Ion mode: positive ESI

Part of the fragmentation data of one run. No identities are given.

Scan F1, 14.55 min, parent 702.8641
> 25 %: 226.952,362.928,430.911,498.901
5–25 %: 198.958,216.926,225.052,227.955,294.942,430.891

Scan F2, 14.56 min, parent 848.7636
> 25 %: 226.952,551.500,575.503,576.507
5–25 %: 225.053,362.928,430.917,551.526,552.513,848.756

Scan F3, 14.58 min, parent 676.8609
> 25 %: 200.953,226.951,336.930,377.320,378.322,404.914,472.904
5–25 %: 225.056,336.916,663.435

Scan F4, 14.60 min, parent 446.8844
> 25 %: 226.950,242.928
5–25 %: 221.119,244.913,267.006,310.916,312.893,320.917,332.918,379.030

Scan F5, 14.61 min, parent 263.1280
> 25 %: 201.028,203.069,203.087
5–25 %: 198.025,204.063,215.098,222.017,231.041,245.155,248.037

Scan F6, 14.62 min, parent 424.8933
> 25 %: 245.117
5–25 %: 203.071,220.937,226.949,239.149,245.135,245.150,246.120,288.918
≤ 5 %: 204.075

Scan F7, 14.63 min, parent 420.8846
> 25 %: 216.922,218.916,220.934,225.051,226.944,226.957
5–25 %: 216.934,218.864,227.048,245.117

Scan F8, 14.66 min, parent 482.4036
> 25 %: 226.949,283.173
5–25 %: 200.953,225.044,242.159,284.173,345.054,345.072,387.983,425.939

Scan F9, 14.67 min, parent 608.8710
> 25 %: 200.952,226.949,336.926,404.911
5–25 %: 225.053,226.973,267.101,311.040,405.928,472.903

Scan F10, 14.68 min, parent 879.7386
> 25 %: 226.953,879.738
5–25 %: 200.952,216.925,226.975,361.029,362.926,404.917,578.508,597.478

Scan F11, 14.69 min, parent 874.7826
> 25 %: 226.950,226.970,575.501,575.518,577.522,601.524,874.794
5–25 %: 242.928,362.925,578.520

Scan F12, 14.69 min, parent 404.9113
> 25 %: 200.955,267.101,311.038,339.039
5–25 %: 195.121,226.954,268.102,278.213,289.251,379.022

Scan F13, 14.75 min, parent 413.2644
> 25 %: 210.975,225.050,226.944,226.955,344.158,345.077,387.989,413.266
5–25 %: 278.894,301.138

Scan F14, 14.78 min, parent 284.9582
> 25 %: 198.959,209.126,213.127,214.127,238.987,240.197,245.119,247.153,269.244,283.222

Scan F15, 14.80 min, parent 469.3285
> 25 %: 200.951,226.953,245.118,245.132,246.117,283.174
5–25 %: 226.896,247.121,284.178,446.806

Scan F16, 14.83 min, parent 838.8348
> 25 %: 226.950,430.916
5–25 %: 216.939,294.940,362.914,362.930,498.904,566.881,566.896,702.864

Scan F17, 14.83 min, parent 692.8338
> 25 %: 216.925,225.059,226.954,362.920,420.895
5–25 %: 200.952,226.970,267.101,288.924,430.913

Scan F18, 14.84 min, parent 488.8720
> 25 %: 216.920,225.051,226.953,352.896
5–25 %: 200.946,200.956,218.920,284.989,381.022,408.916

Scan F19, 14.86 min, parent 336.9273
> 25 %: 200.957,225.052,245.122,267.093
5–25 %: 224.898,240.936,252.953,254.919,279.171,304.193

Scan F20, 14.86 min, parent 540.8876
> 25 %: 200.951,226.951,336.924
5–25 %: 226.054,245.121,267.100,327.206,335.026,404.916,430.907

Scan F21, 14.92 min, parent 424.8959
> 25 %: 245.118
5–25 %: 203.071,220.935,239.149,245.139,246.119,288.923
≤ 5 %: 226.954,247.117,263.128

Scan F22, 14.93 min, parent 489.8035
> 25 %: 216.924,218.915,225.056,226.954,336.925
5–25 %: 238.908,257.015,284.962,353.834,376.988

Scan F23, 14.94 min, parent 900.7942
> 25 %: 226.949,599.503,600.508,603.531,604.543,900.805
5–25 %: 263.236,362.931,430.913,605.542

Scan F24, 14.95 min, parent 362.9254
> 25 %: 225.052,226.949
5–25 %: 197.201,218.862,226.973,267.131,274.071,276.882,294.871,330.128

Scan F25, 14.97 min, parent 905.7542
> 25 %: 226.952,905.755
5–25 %: 362.932,430.919,599.503,603.543,604.541,622.488,625.523,902.808

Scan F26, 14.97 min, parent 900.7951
> 25 %: 599.503,603.534,604.535,900.805
5–25 %: 226.953,263.236,267.269,600.507,603.590,605.543

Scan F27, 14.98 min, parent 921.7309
> 25 %: 226.952,921.730
5–25 %: 225.052,242.928,362.923,362.938,362.943,430.915,498.899
≤ 5 %: 829.878

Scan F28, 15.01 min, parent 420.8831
> 25 %: 216.922,226.952
5–25 %: 218.921,218.937,225.057,239.163,284.959,288.925,419.248,419.262

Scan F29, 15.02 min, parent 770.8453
> 25 %: 226.952
5–25 %: 225.052,242.923,362.921,430.917,430.944,498.906,566.895,634.871,634.886

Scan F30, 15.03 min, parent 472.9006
> 25 %: 200.953,226.952
5–25 %: 216.926,225.057,225.074,294.926,311.038,336.925,345.078,379.025
